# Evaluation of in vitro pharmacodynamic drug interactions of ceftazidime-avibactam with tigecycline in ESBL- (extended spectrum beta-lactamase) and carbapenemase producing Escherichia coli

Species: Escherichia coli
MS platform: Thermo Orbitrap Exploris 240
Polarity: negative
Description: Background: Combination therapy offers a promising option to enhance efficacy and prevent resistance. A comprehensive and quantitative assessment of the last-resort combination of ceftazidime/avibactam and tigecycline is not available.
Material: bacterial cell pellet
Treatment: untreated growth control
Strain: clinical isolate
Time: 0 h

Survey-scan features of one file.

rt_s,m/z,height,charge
50,665.4396,1.8e6,1
50,283.1011,1.4e6,-
50,299.2593,1.3e6,-
50,263.1688,1.3e6,-
50,763.5125,9.5e5,1
50,113.0610,8.8e5,-
50,761.4967,8.8e5,1
50,79.9438,6.6e5,-
50,743.4865,6.0e5,-
50,335.2255,5.6e5,-
50,287.1687,4.6e5,-
50,663.4238,4.5e5,-
50,759.5178,4.1e5,-
50,209.0854,3.9e5,-
50,285.1344,3.4e5,-
51,271.2281,2.0e6,1
51,269.0855,1.7e6,-
51,311.1326,1.5e6,-
51,281.1219,1.1e6,-
51,255.1968,9.5e5,-
51,335.1901,9.2e5,-
51,735.4815,9.0e5,1
51,487.2551,5.2e5,-
51,369.1746,5.0e5,-
51,251.1290,3.2e5,-
51,357.1918,3.1e5,-
51,707.4857,3.1e5,-
51,411.2394,2.5e5,-
51,345.2284,1.8e5,-
51,281.1431,1.9e6,-
51,255.0698,1.5e6,-
51,155.0715,1.1e6,-
51,277.1445,6.9e5,-
51,325.1658,6.1e5,-
51,267.1966,5.5e5,-
51,355.1590,5.4e5,-
51,257.1396,4.8e5,-
51,183.1392,4.7e5,-
51,87.0452,4.1e5,-
51,363.2030,3.7e5,-
